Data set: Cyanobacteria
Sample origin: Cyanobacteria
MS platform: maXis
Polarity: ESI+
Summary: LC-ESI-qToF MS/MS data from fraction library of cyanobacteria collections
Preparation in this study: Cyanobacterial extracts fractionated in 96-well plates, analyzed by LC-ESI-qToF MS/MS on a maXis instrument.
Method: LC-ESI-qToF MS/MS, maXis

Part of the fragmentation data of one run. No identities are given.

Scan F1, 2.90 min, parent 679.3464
167.1042	27
187.1439	41
215.1392	47
235.0972	26
317.0229	26
448.2976	39
462.2877	26
475.2924	29
497.2722	33
580.3037	69
581.3166	27
596.3433	100
675.3971	75
676.4117	34

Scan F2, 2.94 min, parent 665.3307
163.1047	24
201.0866	23
212.1365	36
335.1959	23
438.2431	23
455.2859	27
483.2663	63
548.2752	27
563.3556	24
566.2974	100
567.2991	27
582.3247	65
611.3765	23
663.4289	32

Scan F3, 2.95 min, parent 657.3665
169.1321	64
187.1413	100
197.1318	34
199.1777	38
231.1125	43
238.1533	36
268.1981	55
296.1955	34
310.2090	42
351.2368	42
356.2448	38
510.3278	61
654.9011	45
655.3972	43

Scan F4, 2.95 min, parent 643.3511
120.0799	57
155.1209	59
169.1368	79
173.1276	51
197.1292	100
231.1107	81
233.1630	55
239.1367	45
243.1429	45
296.1946	51
625.3740	73
626.3617	49
640.3900	47
640.8810	49

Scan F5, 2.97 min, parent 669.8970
120.0838	77
155.1174	72
199.1431	61
233.1648	65
298.2065	97
344.2047	72
365.2533	61
496.8458	63
569.8719	74
570.3762	75
611.3841	59
611.8819	73
666.3523	62
667.3621	100

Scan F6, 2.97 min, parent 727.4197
120.0806	43
212.1407	42
231.1131	29
239.1385	65
243.1319	28
257.1502	54
356.2164	48
441.2720	54
455.2853	84
627.4034	35
627.8981	42
652.4290	26
725.4157	100
727.4299	27

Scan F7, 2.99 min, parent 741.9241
239.1396	60
243.1363	21
257.1529	42
342.2036	20
356.2199	54
441.2692	34
455.2891	30
641.3990	42
641.8993	37
738.4449	100
738.9462	68
739.4481	46
739.9367	31
740.4158	28

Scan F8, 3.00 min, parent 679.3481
304.2012	10
451.2673	15
452.2641	10
479.2596	13
497.2748	56
498.2743	10
523.2469	14
534.3007	12
536.3185	10
562.3006	15
580.3086	100
581.3167	24
596.3412	75
597.3424	23

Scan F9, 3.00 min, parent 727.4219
120.0805	20
239.1410	57
257.1488	37
258.1454	19
328.2225	20
356.2180	58
441.2686	18
455.2848	100
456.2895	37
627.3963	39
627.8959	21
628.4009	17
652.4376	22
725.4187	44

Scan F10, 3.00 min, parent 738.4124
201.1239	34
225.1241	35
239.1386	100
257.1508	68
342.2017	23
348.1907	26
356.2154	79
357.2207	32
441.2678	53
455.2839	76
561.3702	25
634.9061	38
641.3973	49
641.9020	30

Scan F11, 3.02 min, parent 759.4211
120.0789	34
239.1418	73
243.1380	40
257.1493	94
258.1565	34
356.2186	100
449.2780	37
455.2924	41
648.9153	39
701.4099	35
709.9224	62
710.9284	47
757.4244	47
757.9111	54

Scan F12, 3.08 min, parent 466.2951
157.0968	11
159.1156	11
209.1309	10
211.1492	10
241.1983	11
266.1760	10
320.2493	10
337.2527	22
338.2582	13
412.2854	100
413.2896	21
430.2940	48
431.2980	29
448.3063	14

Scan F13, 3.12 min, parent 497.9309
115.0881	26
130.0874	26
158.0776	33
171.1487	30
239.1383	100
257.1498	38
374.2271	37
384.2179	26
401.7213	27
409.2480	27
458.2653	37
459.2579	28
491.2890	31
491.9455	26

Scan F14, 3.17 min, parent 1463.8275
454.2599	25
800.5043	25
813.5309	19
981.5842	21
1007.6736	24
1424.8923	22
1435.8770	40
1436.9041	31
1437.9010	43
1457.8623	29
1458.8749	100
1459.8771	58
1460.8906	42
1461.8853	32

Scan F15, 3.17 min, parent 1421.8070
570.3603	22
653.3968	17
721.3552	19
734.8929	14
743.9311	16
765.4974	24
771.4877	14
967.5911	55
968.6090	17
981.6136	100
982.6113	69
1080.6642	20
1341.4221	14
1389.4872	14

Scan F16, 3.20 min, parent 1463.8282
770.4745	9
1020.6280	16
1134.8210	8
1435.8759	19
1436.8938	16
1437.8940	13
1438.8616	8
1449.9006	12
1454.9590	10
1457.8768	29
1458.8713	100
1459.8846	74
1460.8928	47
1461.8781	21

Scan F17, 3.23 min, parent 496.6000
120.0779	67
171.1460	34
239.1384	100
274.1339	40
330.2010	33
372.2303	50
373.2075	47
394.2383	33
400.2460	39
428.7663	39
444.2685	33
473.2850	42
487.2979	37
491.2901	79

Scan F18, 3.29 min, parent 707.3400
243.1339	61
332.1978	100
455.2776	85
479.2589	66
507.2139	59
564.2767	70
565.2836	73
590.2995	60
607.3243	61
608.3058	63
609.3104	94
663.3605	78
689.3709	57
705.4005	64

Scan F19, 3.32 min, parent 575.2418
210.1512	59
270.1097	37
328.1582	39
425.2048	36
444.6932	49
462.7093	86
495.2579	48
504.2349	50
506.2919	65
509.7235	35
527.2458	51
558.7941	36
561.7666	35
566.7675	100

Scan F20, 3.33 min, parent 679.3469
239.1380	24
308.1914	20
349.1954	23
409.1886	18
411.1475	21
425.2189	19
607.3499	39
635.3525	100
636.3528	62
651.3882	42
661.3709	58
662.3738	45
663.3695	18
676.8770	25

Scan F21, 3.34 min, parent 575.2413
184.0756	100
189.0962	47
210.1472	88
356.1504	48
397.1605	55
440.2115	75
462.7109	78
463.2128	58
489.2337	48
495.2476	60
501.9477	48
503.7318	45
509.2344	53
568.2704	56

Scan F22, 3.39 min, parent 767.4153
257.1485	55
342.2020	39
356.2171	75
357.2213	27
441.2771	38
455.2858	59
456.2873	63
457.2857	25
649.4091	34
763.4416	67
763.9452	100
764.4456	30
764.9435	24
765.4557	31

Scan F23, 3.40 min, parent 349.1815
110.9144	58
135.0111	52
157.8985	54
162.9753	54
207.1015	50
217.1225	59
250.1191	52
269.0701	58
269.1256	51
273.1170	53
279.0910	59
288.1655	52
303.1551	99
347.1838	100

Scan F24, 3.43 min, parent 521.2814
155.1184	55
199.1466	56
239.1390	46
330.1764	65
343.6999	45
373.2263	55
394.2327	51
394.7279	39
405.7283	46
410.7219	44
436.7311	100
437.2278	48
502.2876	41
503.7961	43

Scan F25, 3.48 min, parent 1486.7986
104.1075	43
356.2237	42
745.8917	50
749.9030	44
751.4276	100
751.9301	64
825.4601	50
1009.5445	42
1032.9299	53
1039.6189	48
1079.9219	43
1152.6028	44
1482.9120	64
1484.0117	41

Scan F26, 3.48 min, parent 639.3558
169.1335	64
197.1272	64
231.1072	38
233.1664	34
268.2032	100
269.2089	37
296.2032	51
299.1734	40
301.2240	40
334.2120	48
351.2402	92
404.1319	32
412.2625	38
468.2104	33

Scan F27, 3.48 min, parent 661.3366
211.0946	73
510.3431	74
532.6343	84
547.2986	84
567.2795	90
611.8859	84
623.6824	86
633.3705	84
634.3771	75
635.3738	71
638.4207	86
652.4107	100
658.3868	85
658.9031	86

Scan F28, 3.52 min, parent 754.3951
120.0808	15
239.1430	33
257.1482	31
356.2177	42
357.2195	14
455.2862	60
507.2832	15
570.8262	10
704.8947	15
750.4475	47
750.9518	57
751.4219	70
751.9288	100
752.4257	33

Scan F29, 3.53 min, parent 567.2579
182.1554	100
182.1794	15
183.1590	23
210.1495	59
211.1521	33
357.2209	24
358.2262	18
423.7121	15
483.2191	23
511.2430	20
512.2786	14
553.2884	15
557.9849	15
565.3265	17

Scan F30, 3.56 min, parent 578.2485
347.6677	5
416.7087	6
439.7071	9
440.2137	11
462.7114	7
463.2171	5
470.2325	5
504.2243	11
504.7420	8
517.7395	5
527.2457	6
575.2683	100
575.7692	45
576.2714	30

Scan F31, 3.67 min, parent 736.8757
171.1497	22
239.1393	63
257.1479	85
258.1514	25
328.2239	23
356.2171	67
365.1882	19
441.2734	31
455.2874	100
456.2893	67
552.3387	68
575.2720	27
575.7764	28
622.8475	23

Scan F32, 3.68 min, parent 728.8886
171.1488	16
239.1406	32
240.1410	12
257.1488	46
328.2206	28
356.2204	77
423.2594	20
437.2763	12
455.2862	100
456.2899	24
536.3446	13
552.3409	68
553.3427	35
554.3545	15

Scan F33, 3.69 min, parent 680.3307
221.1291	18
281.0877	16
337.2105	19
353.2723	18
384.1944	23
439.7222	16
452.2528	29
483.2550	17
563.2832	22
580.2216	20
581.2916	100
582.2960	24
594.2485	24
597.2579	21

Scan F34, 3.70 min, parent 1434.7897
338.2063	15
339.1981	16
356.2129	27
413.2752	16
437.2779	28
455.2856	51
552.3386	100
553.3438	33
657.3975	14
962.5648	39
963.5649	20
980.5875	29
1416.8469	16
1417.8278	20

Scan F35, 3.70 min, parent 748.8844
239.1394	80
240.1377	28
257.1519	55
356.2180	88
357.2194	28
441.2735	56
455.2879	100
456.2905	50
552.3365	27
575.2663	43
575.7706	51
745.9161	54
746.4159	80
746.9183	50

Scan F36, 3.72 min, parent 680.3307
231.1150	24
305.1814	39
328.1933	21
352.6785	18
379.8615	20
452.2549	49
483.2620	34
484.2761	19
563.2766	33
575.2795	27
580.3127	25
581.2961	100
582.3025	35
594.2319	20

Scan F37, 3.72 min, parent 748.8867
239.1381	39
240.1434	14
257.1482	55
342.1992	26
356.2200	63
357.2217	17
441.2703	27
455.2868	100
456.2912	17
737.8909	14
744.9053	19
745.9079	46
746.4110	36
746.9150	29

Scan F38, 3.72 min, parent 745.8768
199.1425	17
239.1389	47
257.1490	30
356.2167	84
357.2224	15
381.2502	14
441.2717	19
455.2860	100
456.2868	26
552.3349	19
571.3148	14
575.2773	20
696.8758	22
743.9106	32

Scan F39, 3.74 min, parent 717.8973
239.1384	65
257.1488	56
258.1508	13
292.1642	24
338.2068	23
356.2171	59
357.2197	21
377.2529	15
405.2494	25
437.2758	21
455.2845	98
456.2885	24
552.3381	100
553.3378	31

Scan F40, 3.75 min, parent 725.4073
211.1413	14
239.1379	66
257.1496	40
292.1625	9
338.2059	12
356.2186	63
357.2200	9
405.2543	11
423.2599	15
437.2761	21
455.2866	65
456.2879	14
552.3393	100
553.3415	15

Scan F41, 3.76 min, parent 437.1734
136.9767	87
167.0656	73
191.1843	84
205.0856	84
265.1406	72
267.1536	75
300.0902	86
305.1433	78
321.1610	83
346.1607	100
355.2583	75
379.6598	92
384.2338	94
402.2390	73

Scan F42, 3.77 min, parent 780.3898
239.1371	38
257.1476	55
356.2178	41
357.2245	24
437.1926	100
438.1966	24
453.1680	18
455.2835	34
462.2812	21
477.2677	17
740.4129	18
755.4216	21
773.4477	20
777.9391	29

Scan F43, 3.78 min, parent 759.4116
146.1169	18
239.1389	16
257.1534	24
328.2233	22
347.1811	29
356.2193	34
437.1914	100
438.1978	23
441.2719	17
455.2860	65
456.2905	23
648.4019	14
755.9276	16
759.4194	14

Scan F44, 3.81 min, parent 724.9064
197.1300	13
211.1389	16
239.1382	67
257.1494	50
328.2334	12
338.2048	27
356.2159	71
357.2193	21
437.1935	16
438.1929	16
455.2866	100
456.2840	20
552.3366	54
553.3425	22

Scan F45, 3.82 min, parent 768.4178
155.1205	19
187.1063	16
239.1371	83
257.1493	51
356.2202	57
357.2207	17
437.1914	42
439.2048	17
441.2760	16
455.2859	100
456.2928	28
508.2895	17
766.4172	29
766.9070	15

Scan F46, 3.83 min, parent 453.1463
198.9731	70
208.1068	82
220.1419	73
269.0638	71
330.6864	70
331.1281	71
346.0170	77
357.0017	86
373.2076	100
385.1871	70
409.9984	69
411.1356	70
433.2032	82
434.1357	70

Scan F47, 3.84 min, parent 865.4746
156.9896	2
239.1390	6
244.1374	3
257.1205	3
356.2198	5
437.1914	7
438.1956	4
453.1681	100
454.1718	31
455.1701	17
455.2828	3
457.2168	2
785.4654	3
863.4366	2

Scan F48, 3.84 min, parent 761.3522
239.1385	5
257.1500	3
347.1798	4
356.2141	6
385.1962	3
415.2093	3
437.1935	100
438.1972	33
439.2001	6
440.2069	3
453.1608	3
455.2836	11
456.2876	6
477.2661	5

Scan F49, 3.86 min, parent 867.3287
239.1365	2
257.1462	2
356.2110	3
438.1968	3
453.1677	100
454.1705	26
455.1691	16
455.2844	4
456.1724	3
865.4491	2

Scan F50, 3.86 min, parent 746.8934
199.1442	13
239.1390	21
243.1311	12
257.1480	22
328.2316	11
356.2191	21
437.1917	100
438.1988	26
455.2855	76
644.8731	13
697.4005	11
743.4371	21
743.9171	20
744.4164	20

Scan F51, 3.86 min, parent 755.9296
225.1206	18
239.1382	24
257.1538	21
328.2236	17
342.1995	16
356.2192	59
357.2178	17
437.1928	67
438.1945	15
441.2683	16
455.2839	100
456.2888	22
754.4222	15
755.9303	17

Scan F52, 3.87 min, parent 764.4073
239.1385	16
257.1495	10
347.1827	12
348.1889	6
356.2150	14
357.2286	4
437.1934	100
438.1981	33
439.2019	7
440.2115	5
441.2648	6
455.2867	22
456.2910	7
477.2664	6

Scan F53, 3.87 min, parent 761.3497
171.1507	3
239.1386	16
257.1483	4
347.1862	15
348.1869	3
349.1951	6
356.2152	9
437.1940	100
438.1974	37
439.1974	5
442.2759	3
455.2883	12
456.2901	6
498.2669	4

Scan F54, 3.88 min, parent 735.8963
216.9258	14
239.1370	44
257.1490	30
258.1513	28
356.2158	57
357.2205	27
437.1917	76
438.1891	14
449.2760	18
455.2850	100
456.2916	26
477.2609	31
552.3320	22
607.8671	19

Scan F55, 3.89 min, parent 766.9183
155.1184	19
229.1590	18
239.1382	41
257.1495	51
356.2201	48
357.2193	28
437.1950	78
438.1955	18
439.2009	32
455.2870	100
456.2855	36
477.2624	19
764.4360	27
765.4059	19

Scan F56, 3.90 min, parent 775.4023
229.1567	10
239.1373	23
257.1542	12
356.2174	26
365.1928	15
437.1951	100
438.1944	16
439.2076	8
453.1684	8
455.2816	22
519.2922	5
772.4258	7
772.9279	11
773.4388	8

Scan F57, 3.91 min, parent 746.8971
239.1376	8
240.1392	6
257.1490	9
333.2082	7
342.1968	6
356.2165	21
437.1932	100
437.2809	5
438.1951	19
455.2870	34
456.2832	8
484.3187	9
743.9097	13
744.4124	30

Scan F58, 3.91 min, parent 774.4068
229.1511	10
239.1390	18
257.1487	24
328.2231	14
342.1945	10
356.2170	23
363.1810	9
365.1900	17
437.1935	100
441.2585	10
453.1668	19
455.2877	34
771.9506	10
772.4307	11

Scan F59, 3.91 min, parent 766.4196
146.1216	13
239.1383	24
243.1363	25
257.1482	48
348.1904	12
356.2216	41
357.2215	29
437.1925	61
438.1969	34
455.2869	100
456.2930	24
652.3860	14
743.9302	14
764.4279	12

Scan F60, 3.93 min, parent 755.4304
155.1183	20
229.1543	25
239.1372	89
240.1361	29
257.1513	100
258.1573	23
356.2154	75
437.1856	16
455.2881	90
456.2848	36
457.2890	21
751.9276	20
752.9011	18
753.4391	22

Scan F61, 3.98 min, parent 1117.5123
219.1360	100
273.0053	82
355.2214	80
357.2198	93
428.2219	84
453.1786	84
541.2441	77
620.8773	95
702.4089	84
810.1729	85
830.4135	95
895.3648	95
1113.5737	87
1113.6339	89

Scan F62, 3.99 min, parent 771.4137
146.1218	18
155.1153	14
229.1570	17
231.1100	16
239.1416	26
257.1473	26
356.2166	27
357.2182	18
455.2853	100
456.2822	17
477.2692	18
700.8984	21
701.8863	15
767.9428	15

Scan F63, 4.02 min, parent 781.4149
155.1199	9
239.1387	9
257.1479	9
356.2188	17
437.1892	11
455.2865	15
456.2935	10
769.4438	9
773.0004	10
777.4500	44
777.9527	100
778.4512	56
778.9564	41
779.4445	20

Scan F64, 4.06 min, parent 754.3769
171.1523	16
199.1449	18
229.1497	14
239.1403	31
240.1309	18
253.0327	13
257.1513	57
356.2216	43
358.2396	13
455.2861	100
685.5112	15
751.4556	18
751.9180	23
752.4250	16

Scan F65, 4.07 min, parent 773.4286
170.1201	13
229.1541	46
257.1537	24
341.8017	13
356.2154	64
357.2234	17
453.1672	30
455.2840	100
456.2904	23
477.2599	36
478.2744	14
659.4021	17
731.3930	13
773.4205	36

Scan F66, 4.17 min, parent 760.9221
171.1501	12
239.1388	22
254.1506	16
257.1481	41
328.2210	14
356.2158	51
357.2176	11
367.2387	15
437.1915	13
441.2648	12
455.2862	100
456.2897	23
648.4022	13
689.9216	12

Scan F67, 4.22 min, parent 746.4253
146.1163	26
225.1223	16
239.1383	16
257.1515	26
356.2173	33
357.2254	25
437.1914	26
438.1963	19
441.2667	22
455.2859	100
456.2911	36
457.2979	25
552.3372	25
744.4468	16

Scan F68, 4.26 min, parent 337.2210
103.0582	39
125.0589	37
198.0250	37
239.1315	39
242.9238	37
291.1919	73
291.2308	54
303.3121	42
309.2426	74
310.2410	51
319.2244	100
320.2328	37
335.1849	44
335.2182	56

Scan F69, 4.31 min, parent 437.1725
181.1009	90
184.0752	98
191.0773	94
201.0333	88
240.2040	94
295.0954	84
298.9437	88
300.9179	92
311.9025	100
357.1106	84
360.1710	86
381.2092	100
395.2551	94
399.2614	86

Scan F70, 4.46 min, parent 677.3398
124.9901	65
177.0528	68
365.1320	63
399.2176	64
439.1967	67
472.9158	63
475.7983	68
476.3064	65
494.8211	83
515.3104	100
516.3212	69
545.2331	67
559.2636	75
640.3765	65

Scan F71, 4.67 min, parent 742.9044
146.1187	12
229.1556	12
239.1395	18
258.1573	15
356.2135	35
358.2255	17
405.2468	13
423.2563	16
441.2702	10
455.2862	50
536.3517	21
552.3417	100
553.3373	24
683.4201	30

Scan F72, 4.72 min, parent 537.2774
119.0828	47
120.0818	40
138.0317	55
260.8514	40
268.9622	48
278.9727	60
329.2507	49
377.2595	49
437.2382	48
447.8976	51
490.1787	45
490.2492	48
490.5873	100
523.3457	43

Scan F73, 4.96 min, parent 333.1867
133.0609	11
205.1144	10
206.1288	23
207.0998	47
207.1280	9
239.3008	10
246.1574	100
247.1628	17
275.1597	11
278.1469	19
287.1607	25
288.1651	19
315.1914	9
331.1850	32

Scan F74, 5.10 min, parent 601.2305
107.0872	53
246.0848	53
270.9869	73
283.1538	51
294.9383	48
297.0714	52
305.1559	48
341.2284	45
355.1615	100
387.9692	45
431.8207	49
444.8540	81
490.7569	47
599.0496	45

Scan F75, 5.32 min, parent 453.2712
107.0891	100
125.0611	79
128.0320	81
216.9610	81
267.0886	88
313.2079	81
357.1289	84
366.2484	91
374.9937	81
375.2134	78
379.8964	97
390.1826	84
412.2049	83
424.7030	100

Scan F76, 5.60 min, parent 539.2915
157.1016	38
211.0655	40
287.2320	43
311.1366	50
319.1173	42
442.4766	38
445.5086	36
452.5006	47
470.1281	47
497.4540	42
507.4781	37
516.8509	38
521.5081	41
537.3395	100

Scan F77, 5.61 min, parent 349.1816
90.9750	35
125.0211	26
136.9722	40
160.1295	25
181.0824	25
187.0273	35
205.0971	42
249.9207	28
318.1830	41
318.7050	37
322.1786	30
335.1197	36
335.2618	32
347.1903	100

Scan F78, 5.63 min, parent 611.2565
184.0804	38
257.1552	38
279.2321	37
297.0573	44
343.2676	40
349.6875	40
438.2208	40
520.2361	37
538.2577	60
539.2613	45
554.5290	43
565.2849	53
567.3002	100
568.2968	53

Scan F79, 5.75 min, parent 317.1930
117.0329	18
117.0695	16
119.0959	16
133.1031	19
160.1168	16
162.9724	19
169.1170	16
230.1629	17
234.1170	16
247.1690	19
273.1792	16
291.0882	16
315.1018	31
315.2252	100

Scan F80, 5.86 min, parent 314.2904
124.1170	73
162.9446	65
213.0825	72
235.1290	87
239.2638	73
245.8877	72
255.1198	70
275.1365	63
296.2958	70
312.2783	100

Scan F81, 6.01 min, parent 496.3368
154.9635	24
192.9357	26
212.0813	34
239.0883	24
269.8014	27
293.1118	24
299.1314	29
338.2781	28
361.1757	32
401.2036	25
409.2893	100
430.9062	25
460.2336	29
486.4357	25

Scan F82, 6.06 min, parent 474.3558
144.1803	12
155.0702	11
210.1095	10
236.1506	100
237.1500	13
242.1107	11
251.1807	10
341.1051	11
405.1562	12
426.8510	10
427.2087	10
427.9742	10
448.1588	11
471.7583	11

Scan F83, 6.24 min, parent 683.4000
163.0589	53
184.0748	52
226.9553	51
268.2704	45
315.1934	51
361.2399	52
371.1621	100
375.2503	49
391.1972	45
409.2079	46
409.2884	45
442.1286	53
519.4687	58
597.3395	48

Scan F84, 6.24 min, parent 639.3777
167.0681	7
205.1200	9
206.1256	8
246.1592	36
261.1416	13
287.1620	37
303.1663	10
304.1602	8
319.1560	9
331.1868	14
332.1952	7
333.2021	100
503.2852	7
584.8752	8

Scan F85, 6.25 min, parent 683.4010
166.1177	61
169.1195	54
226.9524	65
260.1285	55
343.1494	54
354.0251	54
376.8959	59
394.2026	60
441.1334	62
534.5042	62
597.3328	100
625.9744	60
626.4775	56
651.3168	67

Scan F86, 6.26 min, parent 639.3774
191.1045	7
206.1218	6
246.1573	10
257.1487	7
261.1489	12
275.1598	9
286.1601	8
287.1626	41
304.1627	8
315.1907	8
316.2049	10
332.1892	17
333.2037	100
334.2068	6

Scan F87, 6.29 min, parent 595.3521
123.1147	50
186.0840	52
197.0405	53
200.1058	50
211.1782	49
214.0948	73
229.1526	50
286.3113	100
303.1389	97
348.2041	54
371.2226	56
438.8293	58
492.3137	56
557.3069	62

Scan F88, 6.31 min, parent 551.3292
115.0476	61
126.0624	56
135.0803	67
210.0949	81
230.9666	69
242.9846	84
247.2032	68
291.1288	59
322.9539	60
427.3524	63
432.7260	77
463.2101	100
465.2574	59
513.3453	60

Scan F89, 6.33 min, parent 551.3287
127.0376	71
141.0597	86
156.1377	71
162.0542	82
162.9498	80
199.0927	82
201.0359	78
216.1059	100
235.0223	83
248.0804	74
263.1063	72
275.1928	85
308.1632	74
465.2371	75

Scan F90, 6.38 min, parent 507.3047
129.0880	71
141.0525	59
183.1122	84
200.0972	66
225.1242	59
239.1807	69
258.2829	66
259.1133	59
285.1191	60
297.1051	78
302.1797	63
421.2320	74
435.2302	60
437.1857	100

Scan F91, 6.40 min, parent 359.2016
71.0825	45
135.1176	66
139.1095	37
149.1348	76
192.1186	37
195.0677	38
235.1354	38
243.1805	48
247.2466	40
265.2527	100
273.0446	40
279.1458	38
339.2884	62
347.7846	40
